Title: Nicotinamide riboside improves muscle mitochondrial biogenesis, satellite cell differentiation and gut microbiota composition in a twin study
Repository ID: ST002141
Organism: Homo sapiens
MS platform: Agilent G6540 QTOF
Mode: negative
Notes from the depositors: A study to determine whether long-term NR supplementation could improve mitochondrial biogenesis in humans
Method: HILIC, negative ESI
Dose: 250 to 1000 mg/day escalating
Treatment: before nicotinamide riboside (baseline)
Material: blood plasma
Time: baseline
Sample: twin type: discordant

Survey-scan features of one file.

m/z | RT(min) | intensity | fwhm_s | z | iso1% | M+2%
423.005 | 5.35 | 1.0e3 | 7 | - | - | -
472.996 | 5.35 | 9.9e2 | 31 | - | - | -
570.999 | 5.35 | 8.9e2 | 6 | - | - | -
292.986 | 5.35 | 8.8e2 | 8 | - | - | -
611.004 | 5.35 | 8.4e2 | 12 | - | - | -
318.992 | 5.36 | 1.1e3 | 18 | - | - | -
432.998 | 5.36 | 1.0e3 | 42 | - | - | -
502.994 | 5.36 | 9.7e2 | 5 | - | - | -
422.999 | 5.36 | 8.0e2 | 15 | - | - | -
322.992 | 5.36 | 7.8e2 | 20 | - | - | -
450.996 | 5.37 | 1.1e3 | 24 | - | - | -
105.019 | 5.37 | 1.0e3 | 15 | - | - | -
350.993 | 5.37 | 9.2e2 | 26 | - | - | -
759.001 | 5.37 | 9.1e2 | 14 | - | - | -
573.005 | 5.37 | 8.4e2 | 4 | - | - | -
763.011 | 5.37 | 8.3e2 | 13 | - | - | -
438.997 | 5.37 | 8.1e2 | 16 | - | - | -
581.004 | 5.37 | 8.1e2 | 7 | - | - | -
426.995 | 5.37 | 8.0e2 | 7 | - | - | -
466.996 | 5.38 | 1.1e3 | 23 | - | - | -
300.994 | 5.38 | 9.6e2 | 24 | - | - | -
365.000 | 5.38 | 9.0e2 | 6 | - | - | -
348.992 | 5.38 | 8.7e2 | 15 | - | - | -
590.996 | 5.38 | 8.3e2 | 7 | - | - | -
615.003 | 5.39 | 9.6e2 | 15 | - | - | -
522.999 | 5.39 | 9.3e2 | 13 | - | - | -
392.990 | 5.39 | 9.1e2 | 26 | - | - | -
131.035 | 5.39 | 8.6e2 | 12 | - | - | -
626.999 | 5.39 | 8.5e2 | 30 | - | - | -
448.995 | 5.39 | 8.3e2 | 15 | - | - | -
368.110 | 5.40 | 1.2e3 | 13 | - | - | -
558.995 | 5.40 | 1.1e3 | 8 | - | - | -
470.998 | 5.40 | 1.0e3 | 14 | - | - | -
679.000 | 5.40 | 9.3e2 | 20 | - | - | -
434.996 | 5.40 | 9.1e2 | 35 | - | - | -
242.988 | 5.40 | 9.1e2 | 12 | - | - | -
622.997 | 5.40 | 8.5e2 | 16 | - | - | -
600.993 | 5.40 | 8.4e2 | 15 | - | - | -
512.996 | 5.41 | 1.0e3 | 13 | - | - | -
490.995 | 5.41 | 9.9e2 | 28 | - | - | -
394.988 | 5.42 | 1.2e3 | 40 | - | - | -
400.995 | 5.42 | 1.2e3 | 17 | - | - | -
376.989 | 5.42 | 1.1e3 | 7 | - | - | -
540.996 | 5.42 | 1.0e3 | 18 | - | - | -
562.993 | 5.42 | 9.8e2 | 7 | - | - | -
415.002 | 5.42 | 9.1e2 | 8 | - | - | -
742.999 | 5.42 | 8.8e2 | 15 | - | - | -
520.994 | 5.42 | 8.7e2 | 25 | - | - | -
306.994 | 5.42 | 8.5e2 | 4 | - | - | -
168.990 | 5.42 | 8.2e2 | 23 | - | - | -
242.052 | 5.42 | 8.2e2 | 10 | - | - | -
224.997 | 5.42 | 8.1e2 | 28 | - | - | -
384.935 | 5.42 | 7.8e2 | 11 | - | - | -
341.004 | 5.43 | 1.1e3 | 10 | - | - | -
506.995 | 5.43 | 8.9e2 | 7 | - | - | -
585.000 | 5.44 | 1.2e3 | 14 | - | - | -
444.977 | 5.44 | 1.1e3 | 4 | - | - | -
304.986 | 5.44 | 1.1e3 | 4 | - | - | -
572.996 | 5.44 | 9.3e2 | 7 | - | - | -
420.996 | 5.44 | 9.3e2 | 61 | - | - | -
354.991 | 5.44 | 9.3e2 | 6 | - | - | -
342.987 | 5.44 | 9.1e2 | 10 | - | - | -
697.008 | 5.44 | 8.8e2 | 6 | - | - | -
430.994 | 5.44 | 8.1e2 | 6 | - | - | -
461.002 | 5.44 | 7.9e2 | 9 | - | - | -
336.995 | 5.45 | 1.1e3 | 10 | - | - | -
440.996 | 5.45 | 1.1e3 | 13 | - | - | -
368.999 | 5.45 | 9.3e2 | 5 | - | - | -
492.995 | 5.45 | 8.6e2 | 8 | - | - | -
687.000 | 5.47 | 8.3e2 | 11 | - | - | -
456.991 | 5.48 | 8.5e2 | 7 | - | - | -
180.973 | 5.48 | 8.4e2 | 7 | - | - | -
522.991 | 5.48 | 8.1e2 | 3 | - | - | -
314.991 | 5.49 | 9.7e2 | 15 | - | - | -
458.992 | 5.50 | 1.1e3 | 29 | - | - | -
306.999 | 5.50 | 9.8e2 | 9 | - | - | -
543.014 | 5.51 | 1.2e3 | 4 | - | - | -
338.992 | 5.51 | 1.1e3 | 13 | - | - | -
518.989 | 5.51 | 8.7e2 | 6 | - | - | -
634.997 | 5.51 | 8.4e2 | 18 | - | - | -
382.994 | 5.52 | 9.0e2 | 9 | - | - | -
595.003 | 5.52 | 8.2e2 | 10 | - | - | -
727.001 | 5.54 | 9.0e2 | 12 | - | - | -
316.991 | 5.55 | 8.9e2 | 10 | - | - | -
602.998 | 5.55 | 8.2e2 | 7 | - | - | -
430.990 | 5.56 | 8.7e2 | 13 | - | - | -
538.993 | 5.57 | 8.4e2 | 10 | - | - | -
318.993 | 5.59 | 8.4e2 | 3 | - | - | -
370.996 | 5.59 | 8.4e2 | 6 | - | - | -
588.896 | 5.63 | 1.1e3 | 2 | - | - | -
384.937 | 5.63 | 1.0e3 | 2 | - | - | -
394.980 | 5.64 | 9.0e2 | 5 | - | - | -
298.995 | 5.64 | 8.5e2 | 21 | - | - | -
403.000 | 5.66 | 8.3e2 | 12 | - | - | -
372.995 | 5.67 | 8.5e2 | 7 | - | - | -
536.999 | 5.67 | 8.4e2 | 17 | - | - | -
757.007 | 5.67 | 8.1e2 | 18 | - | - | -
226.995 | 5.67 | 7.9e2 | 23 | - | - | -
493.002 | 5.67 | 7.9e2 | 7 | - | - | -
484.997 | 5.68 | 9.1e2 | 4 | - | - | -
306.995 | 5.68 | 8.3e2 | 7 | - | - | -
590.992 | 5.68 | 7.9e2 | 7 | - | - | -
464.999 | 5.69 | 7.8e2 | 7 | - | - | -
523.001 | 5.70 | 9.6e2 | 28 | - | - | -
374.993 | 5.70 | 9.1e2 | 12 | - | - | -
264.995 | 5.70 | 8.5e2 | 4 | - | - | -
516.997 | 5.70 | 8.2e2 | 12 | - | - | -
672.993 | 5.70 | 7.9e2 | 9 | - | - | -
400.996 | 5.71 | 1.1e3 | 6 | - | - | -
316.988 | 5.72 | 8.5e2 | 8 | - | - | -
509.001 | 5.75 | 8.2e2 | 4 | - | - | -
775.002 | 5.75 | 8.2e2 | 13 | - | - | -
502.997 | 5.75 | 8.2e2 | 16 | - | - | -
570.994 | 5.75 | 8.0e2 | 4 | - | - | -
637.004 | 5.75 | 7.8e2 | 16 | - | - | -
244.989 | 5.76 | 1.1e3 | 4 | - | - | -
664.998 | 5.76 | 8.5e2 | 37 | - | - | -
338.990 | 5.77 | 8.7e2 | 11 | - | - | -
649.002 | 5.77 | 8.4e2 | 18 | - | - | -
324.993 | 5.78 | 1.0e3 | 9 | - | - | -
318.985 | 5.78 | 9.6e2 | 8 | - | - | -
346.996 | 5.78 | 8.5e2 | 11 | - | - | -
759.000 | 5.78 | 8.1e2 | 6 | - | - | -
364.990 | 5.78 | 7.9e2 | 4 | - | - | -
384.992 | 5.79 | 1.2e3 | 13 | - | - | -
390.995 | 5.79 | 1.1e3 | 5 | - | - | -
436.998 | 5.79 | 1.0e3 | 11 | - | - | -
555.000 | 5.79 | 1.0e3 | 42 | - | - | -
271.002 | 5.79 | 9.6e2 | 5 | - | - | -
577.001 | 5.79 | 9.5e2 | 5 | - | - | -
598.999 | 5.79 | 9.4e2 | 14 | - | - | -
426.992 | 5.79 | 9.3e2 | 18 | - | - | -
482.996 | 5.79 | 9.2e2 | 23 | - | - | -
631.001 | 5.79 | 9.2e2 | 13 | - | - | -
652.999 | 5.79 | 9.2e2 | 26 | - | - | -
455.002 | 5.79 | 8.6e2 | 5 | - | - | -
547.000 | 5.79 | 8.6e2 | 15 | - | - | -
460.996 | 5.79 | 8.5e2 | 16 | - | - | -
549.002 | 5.79 | 8.5e2 | 17 | - | - | -
353.000 | 5.79 | 8.2e2 | 9 | - | - | -
733.005 | 5.79 | 8.1e2 | 22 | - | - | -
366.999 | 5.79 | 8.0e2 | 15 | - | - | -
528.994 | 5.79 | 7.9e2 | 27 | - | - | -
473.000 | 5.80 | 1.2e3 | 10 | - | - | -
440.996 | 5.80 | 1.2e3 | 56 | - | - | -
374.989 | 5.80 | 9.9e2 | 17 | - | - | -
274.995 | 5.80 | 9.7e2 | 13 | - | - | -
466.999 | 5.80 | 9.0e2 | 7 | - | - | -
474.996 | 5.80 | 8.8e2 | 15 | - | - | -
564.994 | 5.80 | 8.5e2 | 17 | - | - | -
605.001 | 5.80 | 8.3e2 | 9 | - | - | -
344.986 | 5.82 | 9.6e2 | 14 | - | - | -
669.001 | 5.82 | 8.9e2 | 20 | - | - | -
520.998 | 5.82 | 8.6e2 | 24 | - | - | -
657.002 | 5.82 | 8.6e2 | 5 | - | - | -
537.005 | 5.82 | 8.2e2 | 4 | - | - | -
396.996 | 5.83 | 1.1e3 | 18 | - | - | -
458.990 | 5.84 | 9.5e2 | 52 | - | - | -
454.994 | 5.85 | 8.6e2 | 16 | - | - | -
683.005 | 5.85 | 8.0e2 | 9 | - | - | -
468.999 | 5.85 | 7.9e2 | 6 | - | - | -
298.993 | 5.87 | 1.1e3 | 7 | - | - | -
416.998 | 5.87 | 9.2e2 | 26 | - | - | -
388.998 | 5.87 | 8.7e2 | 20 | - | - | -
625.000 | 5.87 | 8.6e2 | 34 | - | - | -
406.992 | 5.88 | 9.1e2 | 12 | - | - | -
574.999 | 5.88 | 7.9e2 | 7 | - | - | -
294.986 | 5.89 | 1.0e3 | 26 | - | - | -
392.991 | 5.89 | 9.7e2 | 12 | - | - | -
515.004 | 5.89 | 8.5e2 | 6 | - | - | -
658.998 | 5.89 | 8.1e2 | 22 | - | - | -
661.004 | 5.89 | 8.1e2 | 17 | - | - | -
558.993 | 5.90 | 9.2e2 | 18 | - | - | -
450.997 | 5.90 | 8.1e2 | 21 | - | - | -
566.998 | 5.91 | 8.7e2 | 21 | - | - | -
633.001 | 5.91 | 8.3e2 | 17 | - | - | -
432.993 | 5.91 | 8.2e2 | 6 | - | - | -
480.997 | 5.91 | 8.0e2 | 24 | - | - | -
436.991 | 5.92 | 1.0e3 | 6 | - | - | -
540.995 | 5.92 | 9.1e2 | 28 | - | - | -
376.991 | 5.93 | 1.2e3 | 4 | - | - | -
422.996 | 5.93 | 1.1e3 | 11 | - | - | -
340.996 | 5.93 | 1.0e3 | 7 | - | - | -
302.990 | 5.93 | 9.5e2 | 7 | - | - | -
810.997 | 5.93 | 9.1e2 | 9 | - | - | -
594.998 | 5.93 | 8.8e2 | 10 | - | - | -
560.994 | 5.93 | 8.2e2 | 4 | - | - | -
300.996 | 5.93 | 8.1e2 | 6 | - | - | -
723.003 | 5.93 | 8.0e2 | 17 | - | - | -
636.997 | 5.93 | 7.9e2 | 17 | - | - | -
202.997 | 5.94 | 1.1e3 | 5 | - | - | -
306.999 | 5.94 | 9.7e2 | 21 | - | - | -
452.997 | 5.94 | 9.6e2 | 24 | - | - | -
466.993 | 5.94 | 8.8e2 | 9 | - | - | -
458.996 | 5.94 | 8.3e2 | 12 | - | - | -
456.995 | 5.94 | 8.2e2 | 9 | - | - | -
324.993 | 5.95 | 1.1e3 | 15 | - | - | -
502.999 | 5.95 | 9.3e2 | 4 | - | - | -
228.991 | 5.95 | 8.7e2 | 7 | - | - | -
694.998 | 5.95 | 8.6e2 | 15 | - | - | -
